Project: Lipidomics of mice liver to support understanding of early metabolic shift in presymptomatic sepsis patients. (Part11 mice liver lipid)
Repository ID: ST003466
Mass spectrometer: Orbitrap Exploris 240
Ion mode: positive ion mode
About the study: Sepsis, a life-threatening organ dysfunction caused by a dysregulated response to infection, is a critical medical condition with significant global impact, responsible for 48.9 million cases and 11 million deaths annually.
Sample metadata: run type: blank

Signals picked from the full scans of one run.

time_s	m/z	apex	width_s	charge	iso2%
817	408.851	6.3e4	5	-	-
817	557.445	6.1e4	36	-	-
818	790.586	1.6e5	5	-	-
818	724.042	1.4e5	12	-	-
818	818.600	1.3e5	10	-	-
818	762.561	1.1e5	5	-	-
818	739.886	1.1e5	8	-	-
818	898.166	1.1e5	9	-	-
818	612.183	9.7e4	42	-	-
818	236.168	9.5e4	22	-	-
818	463.131	9.3e4	8	-	-
818	702.214	6.8e4	24	-	-
818	675.510	6.8e4	5	-	-
818	666.463	6.5e4	10	-	-
818	688.519	6.4e4	8	-	-
818	774.567	1.6e5	9	-	-
818	203.081	1.5e5	18	-	-
818	520.486	1.2e5	34	-	-
818	1020.843	1.1e5	15	-	-
818	952.577	1.0e5	7	-	-
818	817.280	1.0e5	5	-	-
818	721.206	9.0e4	20	-	-
818	830.609	9.0e4	7	-	-
818	584.439	8.5e4	7	-	-
818	653.408	7.5e4	6	-	-
818	238.099	6.4e4	18	-	-
818	1040.631	6.3e4	9	-	-
818	656.494	5.7e4	8	-	-
818	631.895	5.6e4	7	-	-
819	814.284	2.3e5	3	1	45
819	716.437	1.5e5	456	-	-
819	788.479	1.4e5	9	-	-
819	926.269	1.2e5	4	-	-
819	554.176	1.2e5	12	-	-
819	744.453	1.1e5	73	-	-
819	869.647	1.0e5	6	-	-
819	1074.306	9.2e4	14	-	-
819	1136.254	7.4e4	3	-	-
819	970.740	6.5e4	6	-	-
819	1024.620	6.1e4	36	-	-
819	653.466	2.5e5	4	1	-
819	313.274	1.8e5	4	-	-
819	721.454	1.8e5	3	-	-
819	649.454	1.6e5	3	-	-
819	642.604	1.4e5	3	-	-
819	1253.943	1.4e5	3	1	-
819	789.438	1.4e5	3	-	-
819	569.513	1.2e5	3	-	-
819	676.473	1.1e5	3	-	-
819	797.928	1.1e5	13	-	-
819	849.518	1.0e5	11	-	-
819	832.504	9.1e4	14	-	-
819	550.629	8.8e4	41	-	-
819	836.957	8.5e4	16	-	-
819	788.578	7.7e4	12	-	-
819	964.713	7.6e4	15	-	-
819	469.296	7.5e4	20	-	-
819	749.548	7.5e4	11	-	-
819	520.436	7.3e4	14	-	-
819	498.452	6.9e4	11	-	-
819	540.411	6.3e4	29	-	-
820	727.470	1.3e5	3	-	-
820	745.549	1.3e5	9	-	-
820	733.544	1.2e5	3	-	-
820	419.316	1.0e5	24	-	-
820	654.332	9.8e4	22	-	-
820	335.279	9.4e4	92	-	-
820	380.337	8.7e4	33	-	-
820	820.500	8.6e4	9	-	-
820	735.541	8.4e4	7	-	-
820	573.359	6.2e4	13	-	-
820	636.981	6.2e4	16	-	-
821	717.440	9.9e4	9	-	-
821	766.579	8.4e4	13	-	-
821	669.622	7.3e4	9	-	-
821	579.362	5.8e4	12	-	-
822	789.577	1.1e5	19	-	-
822	818.275	9.7e4	7	-	-
822	784.076	6.3e4	5	-	-
822	726.031	5.5e4	7	-	-
823	521.829	6.2e4	7	-	-
823	698.592	7.9e4	23	-	-
823	585.109	6.0e4	8	-	-
824	923.291	2.8e5	3	-	-
824	728.495	1.2e5	54	-	-
824	425.363	9.5e4	24	-	-
824	222.112	9.3e4	67	-	-
824	719.526	8.9e4	5	-	-
825	922.291	2.8e5	3	-	-
825	840.126	1.1e5	22	-	-
825	624.138	6.5e4	11	-	-
825	565.855	5.7e4	7	-	-
825	744.672	1.0e5	3	-	-
825	742.619	7.8e4	34	-	-
825	642.479	7.0e4	14	-	-
825	791.587	6.9e4	7	-	-
825	703.545	6.8e4	30	-	-
825	755.554	6.6e4	4	-	-
826	924.272	2.0e5	3	1	93
826	653.573	1.5e5	3	-	-
826	716.640	1.3e5	3	-	-
826	1194.817	7.7e4	8	-	-
826	1007.727	6.9e4	9	-	-
826	875.986	6.5e4	9	-	-
826	876.531	6.2e4	14	-	-
826	837.292	5.9e4	7	-	-
827	937.753	9.8e4	34	-	-
827	1236.179	9.3e4	6	-	-
827	1239.175	9.3e4	7	-	-
827	640.588	8.9e4	27	1	-
827	482.856	6.0e4	13	-	-
827	910.664	5.9e4	7	-	-
827	232.928	5.3e4	22	-	-
827	725.397	1.3e5	3	-	-
827	1437.717	1.1e5	3	-	-
827	617.513	6.6e4	9	-	-
827	243.942	6.0e4	12	-	-
827	937.571	5.9e4	31	-	-
828	733.548	1.0e5	5	-	-
828	1014.252	6.8e4	12	-	-
828	801.587	5.9e4	6	-	-
829	643.528	5.5e4	5	-	-
829	936.749	1.4e5	37	-	-
830	724.042	8.5e4	13	-	-
830	1232.274	5.5e4	3	-	-
831	1294.239	1.1e5	4	1	-
831	1177.209	1.0e5	5	1	73
831	1237.177	8.7e4	7	1	-
831	1176.211	8.6e4	5	-	-
831	1233.274	7.6e4	5	1	-
831	1292.238	6.5e4	3	1	-
831	950.802	2.3e5	7	1	-
831	628.383	9.7e4	124	-	-
831	1006.866	7.5e4	5	-	-
831	584.438	5.5e4	9	-	-
832	922.770	1.5e5	10	1	-
832	756.634	1.0e5	12	1	-
832	633.507	9.5e4	14	-	-
832	979.836	8.7e4	7	-	-
832	956.210	6.7e4	11	-	-
833	1027.193	1.7e5	3	1	52
833	628.551	1.7e5	13	1	-
833	1026.194	1.6e5	3	-	-
833	927.728	1.1e5	5	1	-
833	955.759	8.4e4	5	1	-
833	985.231	7.4e4	19	-	-
833	1043.272	6.7e4	9	2	-
833	612.374	6.4e4	33	-	-
833	469.393	6.1e4	5	-	-
833	656.582	6.6e4	11	-	-
834	701.860	7.8e4	9	-	-
834	554.426	7.8e4	34	-	-
834	837.292	7.1e4	7	-	-
834	769.896	5.6e4	5	-	-
834	838.612	5.4e4	3	-	-
835	304.896	1.2e5	184	-	-
835	538.558	9.2e4	3	-	-
835	521.829	7.7e4	20	-	-
835	238.099	7.1e4	5	-	-
835	299.062	5.7e4	5	-	-
835	729.497	9.8e4	27	-	-
835	798.589	9.7e4	9	-	-
835	749.549	9.3e4	24	-	-
835	894.999	7.8e4	30	-	-
835	309.227	6.1e4	15	-	-
835	653.408	6.0e4	10	-	-
835	702.015	5.5e4	7	-	-
835	450.415	5.5e4	9	-	-
835	782.580	5.4e4	9	-	-
836	1248.370	3.2e5	3	1	-
836	710.518	2.5e5	50	-	-
836	1261.374	1.4e5	4	-	-
836	780.570	1.3e5	4	-	-
836	662.833	1.1e5	8	-	-
836	1130.342	8.6e4	7	-	-
836	1074.291	8.4e4	4	1	103
836	859.628	8.0e4	5	-	-
836	1241.274	8.0e4	3	1	-
836	817.276	7.8e4	26	-	-
836	865.529	7.3e4	8	-	-
836	294.878	6.9e4	32	-	-
836	295.957	6.8e4	32	-	-
836	725.534	6.6e4	24	-	-
836	776.473	6.6e4	19	-	-
836	294.867	5.7e4	32	-	-
836	647.478	5.5e4	7	-	-
836	728.603	5.5e4	30	-	-
836	600.520	5.3e4	16	-	-
837	1262.378	2.6e5	3	1	87
837	665.460	2.5e5	53	1	-
837	1243.275	1.4e5	3	1	-
837	753.062	1.1e5	32	-	-
837	1247.358	9.0e4	3	-	-
837	536.165	8.5e4	30	-	-
837	733.545	8.3e4	15	-	-
837	740.640	7.4e4	14	-	-
837	898.666	6.1e4	13	-	-
837	413.266	5.6e4	31	-	-
837	684.203	2.7e5	67	-	-
837	762.561	1.2e5	27	-	-
837	777.575	1.1e5	12	-	-
837	801.586	9.8e4	5	-	-
837	636.479	8.9e4	31	2	-
837	759.900	8.6e4	22	-	-
837	333.300	8.5e4	63	-	-
837	585.445	8.3e4	27	-	-
837	439.382	8.0e4	39	-	-
837	681.845	8.0e4	22	-	-
837	477.302	6.6e4	17	-	-
837	510.400	5.9e4	18	-	-
838	224.956	1.4e5	216	-	-
838	687.444	1.4e5	48	-	-
838	699.596	6.1e4	30	-	-
838	772.569	6.1e4	8	-	-
839	605.512	1.1e5	5	-	-
839	868.645	9.9e4	12	1	-
839	848.624	9.3e4	6	-	-
839	1096.396	9.0e4	3	-	-
839	1098.397	8.9e4	3	-	-
839	776.574	8.5e4	8	-	-
839	687.506	7.4e4	15	-	-
839	372.102	5.3e4	17	-	-
839	926.686	7.0e4	19	-	-
839	1056.277	6.9e4	3	-	-
839	777.235	5.5e4	12	-	-
839	841.616	5.4e4	6	-	-
840	856.634	8.0e4	7	-	-
840	1058.275	7.6e4	3	-	-
840	573.360	6.1e4	15	-	-
841	753.563	8.1e4	23	-	-
841	820.600	7.2e4	8	-	-
841	672.491	6.7e4	26	-	-
841	761.221	5.8e4	6	-	-
841	391.284	5.3e4	32	-	-
841	1140.734	2.6e5	3	1	36
841	706.494	2.2e5	12	-	-
841	668.619	1.4e5	41	-	-
842	1176.209	2.3e5	4	1	-
842	1232.272	1.3e5	5	1	106
842	1067.644	1.3e5	3	1	-
842	774.562	8.9e4	10	-	-
842	1399.994	7.6e4	30	-	-
842	818.099	6.4e4	6	-	-
842	1074.287	5.6e4	3	-	-
843	745.548	1.2e5	30	-	-
843	301.141	6.8e4	13	-	-
843	615.580	1.5e5	6	1	-
843	652.672	1.3e5	5	-	-
843	631.393	9.2e4	17	-	-
843	970.741	5.5e4	8	-	-
844	779.246	1.2e5	19	-	-
844	964.711	7.0e4	15	-	-
844	497.424	6.1e4	7	-	-
844	529.333	5.7e4	12	-	-
845	559.517	7.1e4	31	-	-
845	554.854	6.2e4	32	-	-
845	873.639	5.9e4	5	-	-
845	697.654	7.6e4	28	-	-
845	553.459	7.1e4	32	-	-
845	604.789	7.0e4	11	-	-
846	1398.991	7.5e4	13	-	-
846	817.943	6.4e4	20	-	-
846	408.851	7.3e4	58	-	-
846	818.595	5.9e4	8	-	-
847	1116.244	2.1e5	4	1	99
847	1173.308	1.0e5	3	-	-
847	1172.306	8.0e4	3	-	-
847	711.521	7.4e4	14	-	-
848	996.311	1.7e5	3	1	103
848	721.505	1.4e5	17	-	-
848	840.124	9.1e4	9	-	-
848	703.413	8.7e4	34	-	-
848	776.473	7.0e4	7	-	-
848	585.109	7.3e4	16	-	-
848	243.942	6.5e4	19	-	-
849	1176.211	1.6e5	3	-	-
849	1232.274	1.1e5	4	1	82
850	1177.211	2.0e5	3	1	68
850	848.627	5.5e4	5	-	-
850	628.464	5.4e4	9	-	-
850	888.303	1.1e5	3	1	-
850	623.804	6.0e4	5	-	-
850	788.581	5.7e4	3	-	-
851	966.224	1.0e5	5	1	-
851	571.433	8.5e4	27	-	-
851	801.588	7.0e4	5	-	-
851	793.578	6.4e4	15	-	-
852	1067.643	2.7e5	3	1	32
852	1126.716	1.1e5	3	-	-
852	1084.670	1.0e5	3	1	-
852	798.594	8.7e4	11	-	-
852	774.564	8.6e4	9	-	-
852	784.573	7.6e4	13	-	-
852	741.643	6.0e4	10	-	-
852	1322.388	1.9e5	4	1	103
852	1112.701	1.6e5	3	-	-
852	1317.292	1.4e5	3	1	-
852	1335.392	1.3e5	3	-	-
852	690.501	9.7e4	20	-	-
852	714.529	7.9e4	6	-	-
852	734.528	6.3e4	9	-	-
852	477.301	6.1e4	6	-	-
853	1336.396	2.2e5	3	1	91
854	701.860	7.2e4	30	-	-
854	1013.749	7.0e4	9	-	-
854	537.536	1.7e5	39	-	-
854	611.628	1.1e5	51	-	-
854	624.138	9.9e4	22	-	-
854	212.143	8.8e4	23	-	-
854	996.604	7.3e4	59	-	-
854	587.868	7.1e4	20	-	-
854	607.459	7.0e4	13	-	-
854	406.120	7.0e4	43	-	-
854	363.311	6.8e4	26	-	-
854	895.334	6.6e4	23	-	-
854	840.624	6.2e4	36	-	-
854	584.438	6.2e4	17	-	-
854	691.547	5.5e4	3	-	-
855	677.486	3.0e5	4	1	-
855	732.544	1.6e5	6	-	-
855	885.457	1.1e5	3	-	-
855	964.712	1.0e5	6	-	-
855	473.377	9.9e4	3	-	-
855	740.640	9.9e4	28	-	-
855	735.497	8.9e4	3	-	-
855	696.650	8.8e4	31	-	-
855	726.624	8.7e4	37	-	-
855	608.386	8.3e4	30	-	-
855	469.296	6.8e4	30	-	-
855	703.546	6.7e4	6	-	-
855	698.592	6.3e4	22	-	-
855	652.411	6.1e4	14	-	-
855	782.580	6.0e4	30	-	-
855	498.363	5.4e4	5	-	-
856	755.501	3.0e5	4	1	-
856	817.472	2.0e5	5	-	-
856	710.394	1.5e5	5	1	-
856	733.545	1.5e5	5	-	-
856	350.254	1.4e5	19	-	-
856	640.587	1.3e5	3	-	-
856	499.314	1.3e5	6	-	-
856	739.476	1.2e5	3	-	-
856	979.836	1.1e5	5	-	-
856	796.701	1.1e5	7	-	-
856	796.579	1.0e5	19	-	-
856	327.201	1.0e5	83	-	-
856	832.607	9.3e4	30	-	-
856	876.531	9.3e4	21	-	-
856	601.374	9.2e4	14	-	-
856	297.082	9.2e4	105	-	-
856	557.349	8.6e4	16	-	-
856	978.832	8.5e4	12	-	-
856	893.545	8.3e4	26	-	-
856	754.656	7.7e4	17	-	-
856	391.284	7.7e4	24	-	-
856	643.151	7.4e4	43	-	-
856	745.595	7.0e4	13	-	-
856	626.660	6.9e4	36	-	-
856	663.166	6.8e4	22	-	-
856	531.476	6.3e4	8	-	-
856	746.560	6.1e4	20	-	-
856	750.407	2.9e5	4	1	56
856	704.507	2.2e5	5	1	-
856	685.204	2.0e5	57	-	-
856	761.463	1.3e5	7	1	-
856	626.236	1.3e5	60	1	-
856	778.585	1.1e5	18	-	-
856	1281.973	9.0e4	5	-	-
856	955.705	8.6e4	37	2	-
856	721.206	8.6e4	11	-	-
856	926.686	8.4e4	22	-	-
856	321.264	7.7e4	168	-	-
856	633.507	7.5e4	9	-	-
856	380.337	7.3e4	55	-	-
856	609.881	6.9e4	26	-	-
856	1071.792	6.4e4	24	-	-
856	375.322	5.8e4	5	-	-
857	950.802	2.0e5	11	-	-
857	686.203	1.6e5	47	-	-
857	1006.865	1.3e5	6	1	-
857	955.758	1.3e5	9	1	-
857	898.667	9.8e4	7	-	-
857	491.309	9.6e4	7	-	-
857	837.291	9.3e4	11	-	-
857	985.727	7.6e4	17	-	-
857	624.637	6.4e4	24	-	-
858	1118.243	7.6e4	5	-	-
858	755.551	7.2e4	9	-	-
858	818.594	6.0e4	15	-	-
858	716.640	2.0e5	5	1	-
858	1171.417	8.9e4	3	1	-
858	551.345	6.2e4	27	-	-
859	833.242	6.1e4	27	-	-
860	251.047	5.5e4	37	-	-
860	978.762	5.9e4	38	-	-
860	610.661	5.4e4	3	-	-
861	758.384	3.0e5	3	1	-
861	1116.241	6.6e4	7	-	-
861	584.438	5.5e4	14	-	-
862	784.665	8.3e4	16	-	-
